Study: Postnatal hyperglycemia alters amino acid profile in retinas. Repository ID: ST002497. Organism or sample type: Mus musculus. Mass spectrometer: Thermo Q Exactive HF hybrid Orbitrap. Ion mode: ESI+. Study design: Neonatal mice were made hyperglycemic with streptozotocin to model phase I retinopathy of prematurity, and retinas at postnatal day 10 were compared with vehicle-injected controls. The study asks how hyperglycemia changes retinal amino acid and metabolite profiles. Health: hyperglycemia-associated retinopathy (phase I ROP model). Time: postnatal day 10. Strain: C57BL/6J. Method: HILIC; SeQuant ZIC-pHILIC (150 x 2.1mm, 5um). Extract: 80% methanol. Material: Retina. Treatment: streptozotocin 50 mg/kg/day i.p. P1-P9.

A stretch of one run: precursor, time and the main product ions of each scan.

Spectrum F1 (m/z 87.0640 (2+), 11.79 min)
masses = [70.038, 69.034, 69.054]
heights = [100, 20, 8]

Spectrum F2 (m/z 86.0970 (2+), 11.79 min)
masses = [69.034, 68.050]
heights = [100, 5]

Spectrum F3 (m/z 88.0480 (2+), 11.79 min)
masses = [88.048, 71.038, 70.029, 55.787, 63.210, 70.066, 91.495, 108.539, 108.516]
heights = [100, 12, 7, 3, 3, 2, 2, 2, 2]

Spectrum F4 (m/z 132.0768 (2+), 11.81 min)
masses = [90.056, 132.077]
heights = [100, 64]

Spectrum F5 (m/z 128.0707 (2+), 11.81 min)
masses = [121.775, 55.674, 62.974, 133.039]
heights = [100, 96, 91, 89]

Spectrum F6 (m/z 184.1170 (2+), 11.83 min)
masses = [86.097, 125.000, 98.985, 71.074, 60.082]
heights = [100, 51, 42, 27, 23]

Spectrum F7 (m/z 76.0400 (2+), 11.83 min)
masses = [76.040, 62.658, 81.292]
heights = [100, 8, 8]

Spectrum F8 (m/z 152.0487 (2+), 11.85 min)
masses = [87.080, 152.049, 59.049, 86.072, 135.022, 73.040, 119.069]
heights = [100, 59, 53, 44, 15, 13, 8]

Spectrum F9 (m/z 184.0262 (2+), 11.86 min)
masses = [86.097, 125.000, 98.985, 71.074, 60.082, 104.107]
heights = [100, 54, 51, 30, 24, 4]

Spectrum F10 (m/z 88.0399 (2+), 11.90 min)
masses = [88.040, 70.030, 70.066, 71.038, 71.061, 51.289, 68.768, 58.188, 56.548, 73.181, 51.292, 64.662, 50.672]
heights = [100, 22, 11, 9, 8, 5, 4, 4, 4, 4, 4, 4, 4]

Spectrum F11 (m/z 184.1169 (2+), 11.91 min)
masses = [86.097, 125.000, 98.985, 71.074, 60.082]
heights = [100, 55, 38, 25, 23]

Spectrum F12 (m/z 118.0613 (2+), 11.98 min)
masses = [76.040, 72.056, 118.061, 101.035, 73.040, 55.030]
heights = [100, 97, 86, 64, 38, 16]

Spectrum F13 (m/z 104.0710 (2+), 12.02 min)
masses = [87.045, 69.034, 86.061, 104.071]
heights = [100, 35, 25, 5]

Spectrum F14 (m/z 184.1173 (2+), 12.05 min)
masses = [86.097, 125.000, 98.985, 71.074, 60.082, 104.107, 56.050]
heights = [100, 53, 42, 24, 23, 4, 4]

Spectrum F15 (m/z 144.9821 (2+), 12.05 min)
masses = [121.966, 62.930, 144.982]
heights = [100, 53, 11]

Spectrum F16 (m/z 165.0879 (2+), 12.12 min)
masses = [118.079, 165.088, 89.068, 100.056, 102.072, 88.061]
heights = [100, 33, 18, 11, 7, 5]

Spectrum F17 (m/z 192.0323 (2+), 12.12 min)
masses = [146.027, 58.996, 100.022, 88.040, 192.032, 105.001, 86.991, 175.005]
heights = [100, 27, 22, 18, 14, 10, 7, 5]

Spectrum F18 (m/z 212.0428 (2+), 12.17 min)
masses = [90.056, 114.067, 212.046, 58.066, 72.081, 90.092, 123.011, 195.017, 123.980, 88.076, 194.032, 59.050, 122.996, 168.069, 70.066, 217.564]
heights = [100, 97, 95, 70, 57, 45, 40, 20, 20, 16, 16, 16, 15, 12, 8, 6]

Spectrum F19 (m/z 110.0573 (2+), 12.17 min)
masses = [63.049, 83.061, 93.045, 92.047, 56.050]
heights = [100, 31, 15, 14, 7]

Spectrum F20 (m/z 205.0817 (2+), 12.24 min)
masses = [84.045, 130.050, 76.040, 188.056, 142.050, 205.082, 215.731, 56.050, 159.077]
heights = [100, 93, 66, 43, 42, 25, 16, 9, 6]

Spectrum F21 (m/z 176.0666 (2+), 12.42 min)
masses = [159.076, 70.066, 113.071, 176.067, 115.087, 88.040, 116.071, 114.055]
heights = [100, 79, 33, 19, 14, 8, 5, 5]

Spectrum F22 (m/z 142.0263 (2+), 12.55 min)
masses = [89.239, 147.652, 100.530, 150.808, 131.107]
heights = [100, 99, 95, 88, 87]

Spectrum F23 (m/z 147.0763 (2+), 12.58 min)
masses = [84.045, 130.050, 123.964, 64.928, 56.050, 118.161, 116.111, 147.076]
heights = [100, 55, 23, 8, 7, 4, 4, 4]

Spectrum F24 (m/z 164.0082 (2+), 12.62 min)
masses = [120.966, 164.007, 117.075, 103.619]
heights = [100, 8, 7, 4]

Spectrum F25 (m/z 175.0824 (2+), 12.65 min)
masses = [60.056, 175.083, 87.056, 158.056, 116.035, 70.029, 112.051, 133.061, 99.008, 115.051, 98.024, 157.072, 130.061, 74.024]
heights = [100, 58, 40, 29, 14, 12, 8, 8, 8, 6, 6, 5, 5, 5]

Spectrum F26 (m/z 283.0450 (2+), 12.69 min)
masses = [142.026, 213.737]
heights = [100, 5]

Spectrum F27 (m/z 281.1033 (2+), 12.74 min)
masses = [70.066, 112.087, 281.104, 213.777, 133.072, 192.121]
heights = [100, 43, 18, 13, 7, 6]

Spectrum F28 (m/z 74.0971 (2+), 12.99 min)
masses = [74.097, 86.563, 69.813, 77.501]
heights = [100, 1, 1, 1]

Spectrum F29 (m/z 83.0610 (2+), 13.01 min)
masses = [83.061, 88.354, 72.636, 73.107]
heights = [100, 41, 33, 31]

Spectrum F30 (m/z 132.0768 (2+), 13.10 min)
masses = [90.056, 132.077, 87.056]
heights = [100, 59, 6]

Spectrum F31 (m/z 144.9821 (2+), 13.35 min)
masses = [121.966, 62.930, 144.981, 100.530]
heights = [100, 57, 11, 5]

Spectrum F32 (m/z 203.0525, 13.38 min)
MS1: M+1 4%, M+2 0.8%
masses = [203.053, 56.548, 83.304, 114.188]
heights = [100, 4, 4, 4]

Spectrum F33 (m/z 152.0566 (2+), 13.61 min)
masses = [152.057, 110.035, 135.030, 128.046, 109.052, 55.030, 130.106, 104.024, 133.240, 105.287, 86.968, 59.015]
heights = [100, 11, 11, 3, 2, 2, 2, 1, 1, 1, 1, 1]

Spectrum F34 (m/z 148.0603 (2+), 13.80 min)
masses = [84.045, 102.055, 130.050, 56.050, 148.061, 78.394, 61.702]
heights = [100, 27, 25, 6, 6, 4, 4]

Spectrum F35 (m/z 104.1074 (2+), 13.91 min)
masses = [104.107, 60.082, 58.066, 87.045, 86.061]
heights = [100, 37, 5, 2, 2]

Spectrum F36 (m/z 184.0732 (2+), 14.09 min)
masses = [184.073, 86.097, 125.000, 98.985, 71.074, 60.082, 133.842, 75.603, 84.035, 167.045, 157.083, 59.369]
heights = [100, 36, 19, 16, 11, 7, 2, 2, 2, 2, 2, 2]

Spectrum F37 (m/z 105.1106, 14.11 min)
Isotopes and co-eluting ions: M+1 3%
masses = [105.111, 61.085, 60.081, 59.069, 58.066]
heights = [100, 23, 15, 3, 1]

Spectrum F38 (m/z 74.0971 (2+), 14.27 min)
masses = [74.097]
heights = [100]

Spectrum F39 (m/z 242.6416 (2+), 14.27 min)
masses = [242.642, 185.129, 88.040, 84.081, 58.066, 214.619, 134.045, 234.129, 369.248, 351.236, 153.613, 240.170, 334.213, 306.218, 197.644, 233.637, 116.034, 67.055, 176.122, 224.896, 461.602, 74.024]
heights = [100, 49, 48, 45, 32, 30, 25, 22, 21, 20, 18, 15, 15, 13, 11, 10, 7, 7, 7, 7, 6, 5]

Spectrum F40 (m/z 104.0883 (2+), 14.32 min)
masses = [60.082, 58.066]
heights = [100, 11]

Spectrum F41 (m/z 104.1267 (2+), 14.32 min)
masses = [60.082, 58.066]
heights = [100, 11]

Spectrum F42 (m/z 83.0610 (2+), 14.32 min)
masses = [83.061, 66.406]
heights = [100, 34]

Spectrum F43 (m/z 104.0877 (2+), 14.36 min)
masses = [60.082, 58.066]
heights = [100, 11]

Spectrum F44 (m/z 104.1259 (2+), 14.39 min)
masses = [60.081, 58.066]
heights = [100, 12]

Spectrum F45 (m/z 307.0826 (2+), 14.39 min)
masses = [84.045, 130.050, 355.074, 76.040, 231.043, 177.033, 275.566, 307.083, 235.021, 298.570, 76.022, 85.040, 243.043, 179.048, 56.050, 409.082, 257.077, 209.004, 211.021, 269.568, 58.996, 74.007]
heights = [100, 89, 33, 25, 21, 15, 14, 12, 11, 11, 10, 10, 10, 9, 8, 7, 6, 6, 6, 5, 5, 5]

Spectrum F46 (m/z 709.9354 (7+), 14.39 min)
masses = [709.931, 84.081, 70.066, 129.102, 84.045, 106.050, 700.274, 60.045, 86.097, 102.055, 56.050, 699.640, 3033.678, 2513.436, 2878.796, 226.118, 692.965, 187.737, 54.055, 160.447, 50.722]
heights = [100, 27, 15, 11, 7, 5, 4, 4, 4, 4, 3, 2, 2, 2, 2, 2, 2, 1, 1, 1, 1]

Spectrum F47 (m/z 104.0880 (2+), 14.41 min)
masses = [60.082, 58.066]
heights = [100, 12]

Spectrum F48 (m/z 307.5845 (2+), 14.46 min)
masses = [84.045, 130.050, 76.040, 213.325, 356.077, 85.048, 131.054, 231.044, 213.298, 177.032, 355.077, 307.584, 276.069, 299.071, 76.022, 232.046, 179.049, 235.021, 309.096, 85.040, 56.050, 243.042]
heights = [100, 90, 27, 25, 23, 23, 21, 18, 18, 17, 16, 14, 13, 12, 12, 11, 10, 10, 8, 8, 7, 6]

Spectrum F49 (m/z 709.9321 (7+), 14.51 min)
masses = [709.932, 84.081, 70.066, 129.102, 84.045, 60.045, 106.050, 707.362, 699.296, 86.097, 703.932, 56.050, 102.055, 3583.331, 279.250, 226.198, 1886.106, 223.861, 791.155, 85.084, 185.093, 174.644]
heights = [100, 30, 14, 12, 8, 5, 5, 4, 4, 3, 3, 3, 3, 2, 2, 2, 2, 2, 2, 2, 2, 2]

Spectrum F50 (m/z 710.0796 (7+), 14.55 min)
masses = [710.074, 84.081, 70.066, 129.102, 84.045, 60.045, 56.050, 86.097, 106.050, 707.502, 4381.031, 2408.307, 461.609, 381.342, 783.299, 248.415, 699.991, 102.055, 737.112, 2138.798, 1859.639, 906.200]
heights = [100, 36, 18, 16, 12, 6, 6, 6, 5, 3, 3, 3, 3, 3, 3, 3, 3, 3, 2, 2, 2, 2]

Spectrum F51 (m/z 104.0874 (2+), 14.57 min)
masses = [60.082, 58.066]
heights = [100, 12]

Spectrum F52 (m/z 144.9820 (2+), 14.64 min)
masses = [121.966, 62.930, 144.982, 88.359]
heights = [100, 57, 6, 4]

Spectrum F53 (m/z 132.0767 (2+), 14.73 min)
masses = [90.056, 132.077, 87.056, 124.450, 89.035]
heights = [100, 67, 4, 4, 4]

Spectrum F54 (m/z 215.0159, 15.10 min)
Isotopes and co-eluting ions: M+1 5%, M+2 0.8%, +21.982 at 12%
masses = [215.017, 65.951, 103.030]
heights = [100, 6, 5]

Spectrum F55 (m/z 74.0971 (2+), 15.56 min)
masses = [74.097, 51.926, 57.071]
heights = [100, 1, 1]

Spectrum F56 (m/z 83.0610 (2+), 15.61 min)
masses = [83.061, 55.284, 59.222, 80.180, 80.114, 102.272, 59.316, 103.540]
heights = [100, 44, 39, 38, 37, 35, 35, 34]

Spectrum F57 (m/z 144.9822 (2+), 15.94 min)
masses = [121.967, 62.930, 144.982]
heights = [100, 58, 9]

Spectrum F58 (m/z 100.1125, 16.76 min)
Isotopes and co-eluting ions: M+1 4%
masses = [83.086, 55.055, 100.113]
heights = [100, 75, 21]

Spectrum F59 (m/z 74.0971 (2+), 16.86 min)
masses = [74.097, 57.729, 62.656, 62.634]
heights = [100, 1, 1, 1]

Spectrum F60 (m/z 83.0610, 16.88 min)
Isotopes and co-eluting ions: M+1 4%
masses = [55.055, 83.061, 54.515, 58.317, 80.396, 53.947, 69.164]
heights = [100, 36, 18, 18, 18, 17, 16]

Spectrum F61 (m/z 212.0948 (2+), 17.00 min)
masses = [212.095, 58.066, 56.050, 72.082, 166.050, 90.092, 123.011, 88.076, 168.069, 59.050, 184.060, 68.998, 129.018]
heights = [100, 6, 5, 5, 4, 4, 4, 1, 1, 1, 1, 1, 1]

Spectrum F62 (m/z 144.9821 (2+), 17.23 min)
masses = [121.966, 62.930, 133.845, 68.783, 144.983, 63.107, 82.992, 112.498, 86.246]
heights = [100, 72, 6, 5, 5, 5, 5, 4, 4]

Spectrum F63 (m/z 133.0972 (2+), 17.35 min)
masses = [70.066, 116.071, 74.741, 133.097, 115.087]
heights = [100, 31, 4, 4, 4]
